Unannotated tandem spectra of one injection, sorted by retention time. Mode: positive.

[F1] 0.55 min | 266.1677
strong (>30%): 123.043 222.112
medium (5-30%): 84.080 112.111 117.030 124.047 136.060 145.029 165.054 177.053
weak (<5%): 123.079 135.040 144.045 163.036 223.114

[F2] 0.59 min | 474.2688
strong (>30%): 222.113
medium (5-30%): 123.044 165.053 166.057 223.117 236.129 293.189
weak (<5%): 223.090 456.245

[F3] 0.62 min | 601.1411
strong (>30%): 601.136
medium (5-30%): 102.087 139.035 216.124 279.029 310.889 311.048 311.071 313.070 319.089 350.986 375.036 431.080 432.062 449.041 449.084 450.080 451.108 559.005 599.276

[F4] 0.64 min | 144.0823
strong (>30%): 115.053 117.057 144.079
medium (5-30%): 89.036 90.044 91.053 92.058 103.053 116.057 118.065 127.055 128.048 129.056 142.065
weak (<5%): 104.041 126.048 133.056

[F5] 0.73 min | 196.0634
strong (>30%): 108.043 136.038
medium (5-30%): 80.047 107.049 109.048 135.045 137.043 154.045 178.049
weak (<5%): 110.061 138.043

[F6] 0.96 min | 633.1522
strong (>30%): 331.101 633.146
medium (5-30%): 303.050 325.033 332.108 377.021 395.033 487.085 622.029
weak (<5%): 158.994 161.010 177.008 201.007 217.040 219.019 237.035 324.027 485.044 623.026 631.098

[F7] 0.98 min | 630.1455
strong (>30%): 303.051 331.102
medium (5-30%): 129.056 177.010 201.007 203.022 219.018 237.030 304.057 324.028 325.034 332.105 377.021 395.025 396.035 419.028 420.038 485.036 487.081 503.054
weak (<5%): 217.036 365.074 378.028 622.037

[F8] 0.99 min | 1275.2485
strong (>30%): 519.024 658.006 659.013 665.084
medium (5-30%): 303.050 417.000 440.987 503.031 517.037 518.016 520.028 521.032 633.148 634.154 660.011 666.082 667.096 967.107
weak (<5%): 443.012 444.009 452.996 504.029

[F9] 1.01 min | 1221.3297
strong (>30%): 303.051
medium (5-30%): 304.054 465.101
weak (<5%): 633.147

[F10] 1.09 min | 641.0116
strong (>30%): 222.113 602.025
medium (5-30%): 150.096 219.148 291.178 293.185 393.960 457.281 457.995 497.995 518.009 521.995 540.008 562.022 582.010 603.031 617.961 637.976 639.334 639.396 641.006
weak (<5%): 201.145 292.181 337.198 414.964 435.982 622.038

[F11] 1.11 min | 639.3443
strong (>30%): 219.149 222.113 293.185 602.021 639.347
medium (5-30%): 110.101 150.089 165.054 177.051 191.156 220.153 223.115 291.173 294.182 383.190 435.977 439.245 440.279 457.286 518.004 538.011 539.993 601.939 603.024 621.321 622.023 622.354 637.260

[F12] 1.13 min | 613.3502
strong (>30%): 303.051
medium (5-30%): 232.945 247.047 304.054

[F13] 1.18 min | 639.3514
strong (>30%): 219.148 222.113 293.189 602.022
medium (5-30%): 110.094 150.089 167.999 191.147 219.093 220.156 223.111 287.943 291.173 439.259 440.262 457.284 458.296 512.259 518.008 540.019 562.017 582.016 603.034 621.327 622.316
weak (<5%): 292.176 501.984 593.329

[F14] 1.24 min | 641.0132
strong (>30%): 602.027
medium (5-30%): 219.151 222.115 291.174 293.185 311.000 351.962 393.975 454.905 455.995 458.267 518.000 518.036 540.002 561.999 582.009 601.969 603.028 603.989 604.043 617.966 619.980 621.323 637.984 639.337

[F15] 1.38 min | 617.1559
strong (>30%): 331.101 540.013 617.149
medium (5-30%): 246.916 269.936 287.054 287.953 290.931 308.034 309.039 310.032 311.750 327.043 331.951 337.216 349.923 393.970 415.981 456.000 457.976 475.994 477.992 558.017 602.029

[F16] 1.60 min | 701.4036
strong (>30%): 622.041 644.007
medium (5-30%): 608.348 623.029

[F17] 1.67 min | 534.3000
strong (>30%): 112.075 414.338 527.762 528.263
medium (5-30%): 97.027 113.083 131.084 140.103 142.122 145.047 147.112 161.134 171.114 255.211 415.336 479.137 526.740 528.763
weak (<5%): 100.077 111.042 124.115 163.060 165.059 222.115 253.201 412.324 518.764 532.199

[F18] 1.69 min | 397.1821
strong (>30%): 190.086 351.167
medium (5-30%): 91.053 113.962 115.956 117.066 118.064 130.067 131.072 131.978 133.969 144.081 146.096 151.980 162.089 164.074 191.084 247.933 337.206 352.177
weak (<5%): 176.984 192.086 212.915 232.979 313.950

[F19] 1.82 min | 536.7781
strong (>30%): 147.117 161.132 255.211 414.334 432.351 457.208 457.709 527.767 528.265
medium (5-30%): 115.038 119.084 133.103 145.049 149.094 159.117 162.138 163.107 173.130 199.153 213.165 256.210 273.217 329.087 458.208 479.134 509.144 528.786 536.780

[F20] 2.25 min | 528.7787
strong (>30%): 528.773
medium (5-30%): 85.028 114.090 115.037 126.129 145.050 147.116 161.131 255.211 416.351 417.352 457.204 457.705 479.138 519.760 520.267
weak (<5%): 95.049 95.088 109.063 121.097 125.090 143.083 159.115 162.128 163.056 256.214 273.219 438.740

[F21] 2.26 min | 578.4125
strong (>30%): 255.210 578.405
medium (5-30%): 161.133 256.215 560.397
weak (<5%): 114.091 126.127 145.100 147.117 159.115 162.138 173.133 273.224 435.274 436.274 561.394 576.387

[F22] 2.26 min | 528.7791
strong (>30%): 127.041 161.131 255.211 416.355 417.366 457.207 519.766
medium (5-30%): 85.027 105.073 109.067 124.112 126.123 145.050 147.115 162.133 185.041 185.135 187.149 256.214 273.223 282.075 329.087 339.221 398.346 457.705 462.757 479.138 520.280

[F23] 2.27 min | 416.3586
strong (>30%): 255.212 416.354
medium (5-30%): 126.133 159.111 161.133 205.099 236.098 249.110 273.219 398.340 414.342
weak (<5%): 110.100 137.024 138.054 147.122 177.016 183.979 204.062 219.033 237.110 241.090 271.215 274.221 288.156 320.026

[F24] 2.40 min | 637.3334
strong (>30%): 343.167 344.171
medium (5-30%): 271.140 307.113 345.177 469.254 470.259 512.235 602.019
weak (<5%): 346.169 370.658 619.944

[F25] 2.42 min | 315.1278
strong (>30%): 107.047 123.042 133.063 145.064
medium (5-30%): 105.068 124.051 134.065 137.059 146.064 149.060 161.059 164.035 165.053 169.068 175.074 177.050 209.098 218.074 233.099 261.092 264.085 279.100
weak (<5%): 117.070 121.065 150.062 162.064 215.081 277.080

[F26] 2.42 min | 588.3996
strong (>30%): 134.094 136.111 255.209 306.109 570.378 571.386
medium (5-30%): 147.118 161.132 256.217 272.084 287.945 307.116 409.095 413.970 435.277 436.276 558.010 570.277 570.535 586.048

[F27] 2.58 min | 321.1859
strong (>30%): 108.079 136.076 150.090 168.100 178.085
medium (5-30%): 109.084 122.093 126.091 151.091 169.104 196.096 197.099 233.165 275.175
weak (<5%): 179.087 285.158

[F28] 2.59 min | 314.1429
strong (>30%): 121.064 145.027 177.054
medium (5-30%): 93.068 103.054 117.031 146.030 149.059 178.056
weak (<5%): 163.036

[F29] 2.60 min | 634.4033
strong (>30%): 253.194 574.371 575.374
medium (5-30%): 149.094 157.099 163.110 254.198 271.204 433.257 545.346 546.349 556.360 576.378 616.381
weak (<5%): 131.083 617.379

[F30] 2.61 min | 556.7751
strong (>30%): 149.095 253.194 456.192 526.754 527.255
medium (5-30%): 115.038 121.100 131.085 133.101 140.108 145.048 145.098 147.115 157.101 159.116 163.111 171.117 254.198 271.207 412.322 456.702 472.343 479.140 517.748 518.251 527.755 528.263 556.767

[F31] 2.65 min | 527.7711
strong (>30%): 253.194 414.334 456.195 518.756 519.256
medium (5-30%): 97.026 114.089 115.037 121.100 124.110 126.125 127.037 133.100 145.048 147.114 157.100 159.115 254.196 396.324 415.338 446.733 452.733 456.698 457.197 461.739 462.240 479.133 519.755

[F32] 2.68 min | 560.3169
strong (>30%): 133.085 177.110 237.027 363.056 414.337 415.335 527.762
medium (5-30%): 127.033 140.105 144.071 147.117 161.130 201.005 219.015 316.677 325.684 388.698 396.322 457.206 457.698 463.250 519.257 528.259 528.770 535.731 557.801 558.307 558.363

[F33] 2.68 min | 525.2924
strong (>30%): 157.099 253.193 414.333 456.197 518.755
medium (5-30%): 97.027 115.037 121.100 124.111 126.126 127.037 133.047 133.101 143.084 145.048 147.117 159.118 171.114 211.143 271.203 347.098 396.321 415.337 456.698 461.739 479.133 519.254 519.758

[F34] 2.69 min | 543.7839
strong (>30%): 127.036 145.051 156.074 161.132 255.210 414.336 416.349 472.209 534.762
medium (5-30%): 85.026 107.082 110.066 124.110 126.122 133.083 133.101 145.093 147.114 151.108 253.194 273.227 275.994 417.355 472.712 509.138 526.322 535.261 535.769

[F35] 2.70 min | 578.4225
strong (>30%): 576.386
medium (5-30%): 161.131 253.193 255.209 256.212 435.274 558.378 560.388
weak (<5%): 114.090 147.116 273.220 433.253 559.378 561.392

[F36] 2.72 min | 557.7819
strong (>30%): 457.203 527.759 528.261
medium (5-30%): 131.083 149.094 161.131 163.110 255.208 414.333 457.705 458.206 513.247 518.756 519.252 519.752 528.763 529.265 548.764
weak (<5%): 145.047 474.355

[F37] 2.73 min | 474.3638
strong (>30%): 273.220 414.333
medium (5-30%): 131.083 149.094 161.131 162.130 163.110 255.210 256.213 274.223 385.308 386.310 396.323 415.336 416.340 456.344
weak (<5%): 140.105 397.312

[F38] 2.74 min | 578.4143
strong (>30%): 161.131 255.208 560.390 576.383
medium (5-30%): 114.090 126.125 133.084 145.048 145.098 147.115 159.117 162.133 173.132 177.111 253.193 256.212 273.219 435.271 558.372 561.393
weak (<5%): 97.025 124.109 221.137 436.267 474.354 559.368

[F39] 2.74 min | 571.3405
strong (>30%): 89.057 133.084 177.111 221.135 273.221 275.992 414.329
medium (5-30%): 149.091 161.135 203.971 215.973 234.988 239.151 255.207 276.989 287.993 288.999 309.185 331.174 378.024 385.306 391.203 396.332 415.339 435.211 435.273 474.357 523.264

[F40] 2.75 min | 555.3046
strong (>30%): 145.047 149.094 161.131 163.108 255.209 414.335 457.204 457.703 474.356 527.760 528.260
medium (5-30%): 97.026 115.039 119.086 127.036 131.083 145.098 159.117 162.129 163.058 256.215 273.219 385.307 416.346 435.267 479.136 519.252 528.766

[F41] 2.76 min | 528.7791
strong (>30%): 161.130 416.348 457.203 457.704 519.763 520.262
medium (5-30%): 97.027 107.083 115.036 124.110 126.126 127.036 145.048 147.115 255.208 273.220 329.079 358.169 398.339 417.351 447.742 453.742 458.207 462.747 463.248 479.134 520.764 521.266

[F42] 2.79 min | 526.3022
strong (>30%): 161.131 255.209 416.349 457.203 457.704 519.763 520.262
medium (5-30%): 85.027 97.027 114.090 115.037 124.111 126.126 127.037 145.048 147.115 256.212 273.219 329.080 358.169 398.337 417.353 447.741 453.741 458.204 462.747 479.134 520.762

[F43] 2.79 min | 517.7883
strong (>30%): 416.348
medium (5-30%): 97.026 115.037 127.036 145.047 161.130 255.208 273.219 398.340 417.353
weak (<5%): 418.356

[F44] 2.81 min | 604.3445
strong (>30%): 133.084 144.076 177.110 188.101 221.137 283.170 398.332 601.829
medium (5-30%): 150.088 218.097 276.998 293.181 337.199 339.213 380.696 393.206 399.341 416.349 435.214 463.243 560.388 601.326 602.322

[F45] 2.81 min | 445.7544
strong (>30%): 398.338 399.339
medium (5-30%): 98.094 428.314 430.325
weak (<5%): 128.067 400.344

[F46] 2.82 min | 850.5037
strong (>30%): 850.484

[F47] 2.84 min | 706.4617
strong (>30%): 704.428
medium (5-30%): 180.098 199.072 399.097 415.029 416.349 417.344 430.309 483.202 602.018 644.004 704.352
weak (<5%): 110.069 129.097 219.101 317.090 414.096 421.119 528.763 704.276

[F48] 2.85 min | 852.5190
strong (>30%): 850.484

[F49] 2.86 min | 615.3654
strong (>30%): 133.084 177.109
medium (5-30%): 89.058 131.066 175.096 178.111 221.137 283.175 287.145 309.185 331.171 479.248 507.272 613.332
weak (<5%): 124.078 144.072 166.089 199.094 393.216 481.271 523.267 567.290

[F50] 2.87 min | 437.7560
strong (>30%): 398.339 399.343
medium (5-30%): 98.095 126.123 139.003 144.073 177.064 207.057 233.132 288.874 308.676 309.113 318.164 366.327 380.307 395.161 400.351 416.349
weak (<5%): 251.077

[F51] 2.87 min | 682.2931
strong (>30%): 207.063 221.079
medium (5-30%): 147.041 179.068 222.082 623.206
weak (<5%): 177.053

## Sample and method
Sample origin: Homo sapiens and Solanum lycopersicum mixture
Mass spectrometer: maXis
Study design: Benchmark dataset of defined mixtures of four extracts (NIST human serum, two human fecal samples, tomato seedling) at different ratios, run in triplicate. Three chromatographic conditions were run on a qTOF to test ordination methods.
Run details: extract: 70/30 methanol/water, SPE Oasis HLB; material: mixture of human serum (NIST SRM 1950), human fecal extracts and tomato seedling extract; serum percent: 0
Data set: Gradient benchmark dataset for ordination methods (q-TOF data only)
